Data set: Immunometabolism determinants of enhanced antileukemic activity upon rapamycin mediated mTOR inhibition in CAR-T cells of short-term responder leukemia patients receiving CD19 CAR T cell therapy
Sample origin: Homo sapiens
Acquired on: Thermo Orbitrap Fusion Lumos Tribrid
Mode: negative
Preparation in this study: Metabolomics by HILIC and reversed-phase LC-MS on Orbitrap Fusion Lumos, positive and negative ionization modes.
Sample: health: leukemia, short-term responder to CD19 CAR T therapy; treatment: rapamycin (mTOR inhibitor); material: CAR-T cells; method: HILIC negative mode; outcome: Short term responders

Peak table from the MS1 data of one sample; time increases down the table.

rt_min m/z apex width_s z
10.89 74.0329 4.0e4 17 -
10.90 233.0739 4.1e5 5 -
10.90 172.0494 2.8e5 4 -
10.90 739.1980 2.2e5 3 -
10.90 87.0637 2.0e5 2 -
10.90 385.0687 1.7e5 3 -
10.90 287.0456 1.5e5 4 -
10.90 761.1808 1.4e5 3 -
10.90 291.0794 1.2e5 4 -
10.90 564.1340 1.2e5 2 -
10.90 149.0644 1.1e5 4 -
10.90 363.0871 1.1e5 3 -
10.90 717.2157 8.9e4 3 -
10.90 258.0303 8.8e4 5 -
10.90 189.0266 8.0e4 5 -
10.90 209.0293 7.5e4 4 -
10.90 247.0531 7.1e4 5 -
10.90 271.0297 6.8e4 5 -
10.90 559.1262 6.6e4 3 -
10.90 201.9971 6.5e4 4 -
10.90 419.6668 6.5e4 4 -
10.90 652.1689 6.1e4 2 -
10.90 402.0331 6.0e4 4 -
10.90 201.0771 5.8e4 8 -
10.90 265.0639 5.3e4 4 -
10.90 499.1911 4.9e4 2 -
10.90 150.8159 4.6e4 3 -
10.90 151.3268 4.6e4 4 -
10.90 293.0116 4.3e4 5 -
10.90 303.1485 4.2e4 3 -
10.90 313.0612 4.1e4 4 -
10.90 537.1381 4.1e4 3 -
10.91 116.9286 3.9e5 8 -
10.91 85.0044 2.8e5 7 -
10.91 194.9059 1.6e5 6 -
10.91 240.0033 4.4e4 7 -
10.91 272.8832 4.2e4 6 -
10.92 337.0589 3.5e5 3 -
10.92 607.1941 2.3e5 3 -
10.92 87.0088 1.8e5 9 -
10.92 96.9763 1.7e5 4 -
10.92 451.0979 1.7e5 3 -
10.92 629.1762 1.6e5 3 -
10.92 232.9249 1.2e5 4 -
10.92 325.0362 1.1e5 4 -
10.92 208.9347 8.8e4 4 -
10.92 419.0620 7.7e4 3 -
10.92 254.0526 5.7e4 3 -
10.92 533.1006 4.7e4 2 -
10.92 264.0657 4.2e4 3 -
10.93 75.0088 2.9e5 4 -
10.93 381.1252 1.7e5 4 -
10.93 515.1365 1.5e5 7 -
10.93 410.1485 8.1e4 5 -
10.93 489.0338 7.2e4 2 -
10.93 333.0745 7.0e4 2 -
10.93 377.1001 6.4e4 6 -
10.94 121.0297 1.9e5 14 -
10.94 693.2143 1.3e5 4 1
10.94 165.0194 5.3e4 9 -
10.94 114.9363 4.4e4 6 -
10.95 131.0350 2.1e5 7 -
10.95 671.2327 1.5e5 4 1
10.95 94.9807 1.5e5 8 -
10.95 236.5905 5.8e4 5 -
10.95 114.9204 4.4e4 8 -
10.95 423.0933 4.3e4 4 -
10.96 285.9998 1.4e5 10 -
10.96 99.0088 1.2e5 4 -
10.96 79.9553 7.8e4 5 -
10.96 127.0765 7.0e4 4 -
10.96 103.0038 6.6e4 4 -
10.96 513.1458 6.5e4 5 -
10.96 87.0452 6.4e4 10 -
10.96 136.0065 4.9e4 2 -
10.96 285.9787 4.9e4 7 -
10.96 403.1394 4.4e4 6 -
10.96 215.0925 4.2e4 11 -
10.96 231.0879 4.1e4 11 -
10.97 191.0198 3.3e5 4 -
10.97 171.0663 2.2e5 5 -
10.97 195.0449 1.8e5 4 -
10.97 757.2529 1.8e5 4 1
10.97 735.2713 1.4e5 4 1
10.97 406.0508 9.3e4 4 -
10.97 449.1747 8.3e4 4 -
10.97 232.9755 7.4e4 5 -
10.97 335.0681 6.7e4 4 -
10.97 233.2155 5.8e4 5 -
10.97 133.0143 5.5e4 3 -
10.97 341.9658 4.4e4 7 -
10.97 105.0194 4.1e4 7 -
10.97 203.0562 4.0e4 5 -
10.98 211.0758 3.4e5 7 -
10.98 579.1754 2.7e5 5 1
10.98 124.1219 2.6e5 5 1
10.98 375.1263 2.1e5 6 1
10.98 123.9021 1.4e5 116 -
10.98 235.0224 7.7e4 5 -
10.98 466.0720 7.4e4 4 -
10.98 99.0452 5.3e4 8 -
10.98 83.0503 4.8e4 5 -
10.98 240.0833 4.4e4 5 -
10.98 136.0070 4.3e4 2 -
10.98 471.1566 4.2e4 5 -
10.99 72.9931 2.5e5 9 -
10.99 158.9391 1.6e5 26 -
10.99 245.9836 7.3e4 9 -
10.99 235.0764 5.7e4 9 -
11.00 305.0788 5.3e4 7 -
11.00 114.9363 5.3e4 28 -
11.00 289.9924 4.1e4 9 -
11.01 116.9286 3.4e5 3 -
11.01 98.9720 2.8e5 3 -
11.01 122.9758 2.7e5 7 -
11.01 87.0088 2.5e5 2 -
11.01 453.1039 2.0e5 3 -
11.01 489.0340 2.0e5 3 1
11.01 94.9807 2.0e5 4 -
11.01 115.0401 1.8e5 24 -
11.01 287.0520 1.7e5 4 -
11.01 295.0500 1.6e5 5 1
11.01 661.1790 1.0e5 5 -
11.01 111.0201 8.4e4 5 -
11.01 259.0729 6.4e4 7 -
11.01 165.0750 4.7e4 67 -
11.01 167.0325 4.6e4 5 -
11.02 483.1007 2.7e5 4 1
11.02 333.0740 1.4e5 3 -
11.02 565.1042 1.3e5 3 1
11.02 267.0654 9.4e4 9 -
11.02 243.0096 7.7e4 89 -
11.05 250.0867 3.4e5 5 1
11.05 116.9725 1.2e5 37 -
11.05 119.9470 6.8e4 30 -
11.05 125.9000 6.5e4 63 -
11.06 96.9763 4.0e5 5 -
11.06 141.0234 1.3e5 7 -
11.07 387.0262 3.8e5 17 1
11.07 195.0445 2.3e5 6 1
11.07 291.0075 1.2e5 20 -
11.07 469.0293 1.2e5 14 -
11.07 141.0111 1.2e5 18 -
11.07 157.9707 8.5e4 17 -
11.07 373.0106 8.1e4 17 -
11.07 332.0899 5.9e4 5 -
11.07 197.9632 5.5e4 20 -
11.07 522.9523 5.3e4 16 -
11.08 141.0110 1.3e5 15 -
11.08 209.0043 5.5e4 28 -
11.08 154.9962 5.3e4 15 -
11.09 87.0088 2.3e5 6 1
11.10 116.9286 3.5e5 5 -
11.10 440.9492 1.1e5 20 -
11.10 418.9674 6.4e4 38 -
11.10 440.8949 4.9e4 28 -
11.11 551.0327 4.7e4 12 -
11.12 143.9914 1.8e5 18 -
11.12 500.9163 5.7e4 24 -
11.12 455.0137 4.5e4 14 -
11.12 183.9920 4.0e4 97 -
11.13 141.0231 1.1e5 11 -
11.14 96.9763 3.8e5 5 -
11.14 206.0604 1.1e5 4 -
11.18 94.9807 2.1e5 5 -
11.18 358.9462 2.0e5 39 1
11.19 478.9343 4.1e4 46 -
11.21 157.0141 4.7e4 5 -
11.22 200.9863 1.6e5 8 1
11.22 381.0094 5.2e4 48 -
11.23 235.0200 5.7e4 5 -
11.25 141.0113 8.9e4 18 -
11.26 418.9131 1.0e5 46 -
11.26 141.0231 9.8e4 13 -
11.27 154.9474 3.6e5 17 -
11.27 276.9429 1.7e5 47 -
11.27 336.9643 1.5e5 47 -
11.27 358.8919 6.4e4 45 -
11.28 220.0761 8.3e4 4 -
11.29 220.1191 4.1e4 4 -
11.31 94.9807 2.4e5 7 -
11.32 170.0435 4.6e4 7 -
11.32 88.0404 4.1e5 2 1
11.33 294.0684 9.6e4 4 -
11.33 376.0716 5.4e4 4 -
11.34 212.0653 4.6e5 4 1
11.34 130.0622 1.8e5 4 -
11.34 283.1137 7.0e4 3 -
11.34 140.9833 4.0e4 5 -
11.35 87.0088 2.2e5 5 -
11.36 115.0401 1.9e5 23 -
11.37 130.0510 1.1e5 12 -
11.37 300.1219 5.5e4 4 -
11.37 226.0850 4.2e4 4 -
11.41 96.9763 4.5e5 16 -
11.41 236.9529 1.4e5 48 -
11.41 102.0098 1.4e5 3 -
11.41 396.9310 1.2e5 45 1
11.41 139.8971 6.1e4 14 -
11.41 360.9455 4.9e4 46 -
11.43 121.0295 1.9e5 21 -
11.43 167.0496 1.3e5 5 -
11.43 194.9399 4.9e4 46 -
11.44 275.0684 2.1e5 4 1
11.44 367.0306 9.2e4 4 -
11.44 278.0428 9.0e4 4 -
11.45 112.9898 4.1e4 19 -
11.46 141.0234 9.7e4 19 -
11.48 314.8736 5.6e4 39 -
11.48 241.0118 4.9e4 4 -
11.49 144.0302 5.1e4 4 -
11.50 94.9806 2.5e5 13 -
11.50 278.9976 9.0e4 47 -
11.51 115.0401 1.8e5 4 1
11.52 414.8874 9.1e4 42 -
11.52 255.9607 5.0e4 46 -
11.52 398.9304 4.8e4 28 -
11.52 438.9239 4.4e4 38 -
11.52 181.0289 4.1e4 4 -
11.53 338.9640 1.1e5 44 -
11.53 396.8766 5.5e4 40 -
11.55 121.0295 3.9e5 11 -
11.55 249.9969 1.1e5 5 -
11.55 247.0224 1.0e5 5 -
11.55 141.0107 7.4e4 33 -
11.55 416.9622 4.6e4 5 -
11.56 338.9846 2.3e5 5 1
11.57 118.0510 2.2e5 14 -
11.57 113.9890 7.3e4 111 -
11.58 336.9099 1.4e5 46 -
11.58 200.0541 7.2e4 11 -
11.58 170.0435 4.7e4 4 -
11.58 87.0088 2.3e5 12 -
11.58 141.0233 6.4e4 24 -
11.59 231.0276 1.3e5 8 -
11.59 88.0404 5.5e4 5 -
11.60 292.0163 4.6e4 13 -
11.61 327.0464 9.4e4 4 -
11.61 173.0340 6.1e4 4 -
11.62 345.0796 2.7e5 4 1
11.62 367.0616 2.0e5 4 1
11.62 213.0169 2.0e5 9 -
11.63 99.0088 4.7e4 38 -
11.65 282.9577 4.8e4 46 -
11.66 74.0247 3.9e5 7 -
11.66 156.0278 3.3e5 7 1
11.66 247.9898 5.1e4 6 -
11.66 341.1091 4.9e4 16 -
11.66 320.0341 4.2e4 6 -
11.69 121.0295 2.1e5 7 -
11.69 154.9656 1.3e5 6 -
11.69 99.0087 4.8e4 3 -
11.70 179.0382 3.5e5 89 -
11.70 253.0864 1.4e5 4 -
11.70 145.0142 1.1e5 5 -
11.70 290.0883 4.3e4 4 -
11.71 221.0307 8.8e4 52 -
11.71 323.0354 7.4e4 3 -
11.71 254.9067 6.5e4 45 -
11.71 248.9993 4.7e4 4 -
11.72 115.0401 1.9e5 15 -
11.72 150.0230 1.3e5 4 -
11.72 197.9938 8.2e4 48 -
11.72 301.0535 4.6e4 4 -
11.73 258.9573 1.1e5 40 -
11.74 198.9905 1.2e5 81 -
11.75 314.9281 4.2e5 44 -
11.75 370.8689 2.0e5 27 1
11.75 374.8947 1.8e5 29 1
11.75 257.9607 9.8e4 37 -
11.75 328.9591 7.0e4 29 -
11.75 316.9261 6.5e4 39 -
11.75 257.0155 5.8e4 53 -
11.75 394.9052 5.4e4 39 1
11.76 315.9276 9.5e4 38 -
11.76 332.8843 4.4e4 29 -
11.77 334.9386 2.4e5 39 1
11.77 474.8542 4.9e4 37 -
11.78 293.8912 1.2e5 30 -
11.78 311.9018 9.2e4 28 -
11.78 294.8884 8.6e4 28 -
11.78 434.8615 6.9e4 34 -
11.78 178.9838 6.6e4 43 -
11.78 280.9973 5.7e4 44 -
11.78 295.0048 4.7e4 28 -
11.78 372.8660 4.1e4 26 -
11.79 312.8988 9.2e4 28 -
11.79 316.9810 7.9e4 30 -
11.79 272.8832 4.7e4 38 -
11.79 288.8988 4.6e4 10 -
11.80 250.9816 2.2e5 33 -
11.80 248.9735 7.1e4 87 -
11.81 94.9806 2.7e5 21 -
11.81 138.9849 7.2e4 4 -
11.81 163.0249 6.4e4 23 -
11.82 135.0299 4.7e4 30 -
11.83 398.1197 4.2e5 4 1
11.83 128.0353 4.0e5 3 1
11.83 354.0726 1.3e5 5 -
11.83 302.1010 1.1e5 4 -
11.83 480.1228 8.0e4 5 -
11.83 114.0276 7.1e4 6 -
11.83 292.0723 4.6e4 4 -
11.83 319.0913 4.2e4 5 -
11.84 361.0741 1.0e5 6 -
11.84 573.2194 8.3e4 3 -
11.85 131.0350 3.0e5 28 -
11.85 230.0395 1.2e5 7 -
11.85 218.0670 1.1e5 4 -
11.85 484.1680 9.6e4 4 -
11.85 101.0721 7.3e4 6 -
11.85 214.0486 4.7e4 3 -
11.85 343.0635 4.4e4 5 -
11.86 109.0408 5.4e4 12 -
11.87 146.0589 1.1e5 7 -
11.87 395.1161 1.1e5 5 -
11.87 303.0512 8.4e4 8 -
11.88 397.0044 2.0e5 6 1
11.88 378.9940 1.0e5 6 1
11.88 481.1642 5.4e4 4 -
11.88 400.9761 5.1e4 9 -
11.88 391.0713 4.9e4 8 -
11.88 309.0681 1.8e5 8 1
11.88 167.0438 5.3e4 8 -
11.88 341.0087 4.5e4 9 -
11.89 161.0092 2.5e5 8 -
11.89 265.0207 1.5e5 7 -
11.89 203.0206 7.1e4 7 -
11.90 272.0864 3.6e5 4 1
11.90 145.0672 7.5e4 9 -
11.92 278.0005 4.4e5 10 -
11.92 355.9781 8.4e4 12 -
11.92 74.0358 8.3e4 8 -
11.92 320.0476 4.2e4 11 -
11.93 74.0247 3.1e5 6 -
11.93 325.1254 2.7e5 3 1
11.93 162.0155 2.3e5 7 -
11.93 337.9670 4.2e4 10 -
11.94 161.0456 3.7e5 4 1
11.94 72.9931 2.6e5 30 -
11.94 186.0384 2.3e5 7 -
11.94 242.0518 1.6e5 4 -
11.94 225.0616 1.0e5 4 -
11.94 130.0510 9.3e4 5 -
11.94 125.0245 6.8e4 4 -
11.95 87.0088 3.7e5 70 1
11.95 222.0619 1.1e5 4 -
11.95 99.0088 9.5e4 35 -
11.95 278.0258 6.7e4 4 -
11.95 221.0123 6.4e4 4 -
11.95 88.0404 4.4e4 5 -
11.96 94.9806 2.6e5 4 -
11.96 231.0600 8.3e4 5 -
11.96 279.9970 5.3e4 14 -
11.97 253.0864 1.9e5 4 1
11.97 152.9863 6.6e4 7 -
11.97 209.0602 5.6e4 4 -
11.97 311.1097 7.0e4 4 -
11.97 141.0104 4.2e4 22 -
11.98 299.0973 9.8e4 4 -
11.98 188.0565 9.0e4 4 -
11.98 210.9691 4.6e4 79 -
12.00 213.0493 4.6e5 11 -
12.00 258.0707 1.5e5 4 -
12.00 295.0524 8.0e4 10 -
12.00 246.9871 4.3e4 11 -
12.01 113.0357 4.4e5 6 1
12.01 285.0817 2.8e5 8 1
12.01 251.0051 7.5e4 11 -
12.01 216.0237 4.3e4 9 -
12.03 114.0197 2.3e5 10 -
12.03 382.9889 9.9e4 9 1
12.03 95.0251 7.4e4 14 -
12.04 305.0115 3.6e5 9 1
12.04 388.0140 2.4e5 4 1
12.04 368.0841 2.1e5 5 1
12.04 451.0868 1.2e5 3 -
12.04 182.0223 9.2e4 6 -
12.04 200.0330 9.2e4 5 -
12.04 465.9913 8.8e4 4 -
12.04 334.0076 8.7e4 4 -
12.04 289.0355 4.3e4 11 -
12.04 450.0874 4.2e4 4 -
12.05 378.0550 9.1e4 4 -
12.05 140.0119 6.8e4 4 -
12.09 286.9509 5.9e4 52 -
12.10 374.8947 1.5e5 21 -
12.10 93.0095 1.2e5 2 -
12.10 146.9660 8.4e4 14 -
12.10 217.9604 6.1e4 21 -
12.10 288.8988 5.1e4 28 -
12.10 372.8658 4.6e4 19 -
12.10 174.0884 4.5e4 6 -
12.11 176.9495 9.7e4 30 -
12.11 237.9496 9.3e4 23 -
12.11 141.0230 5.2e4 11 -
12.11 236.9169 4.6e4 20 -
12.11 235.9792 4.3e4 32 -
12.12 288.9088 2.7e5 19 -
12.12 209.9342 1.2e5 24 -
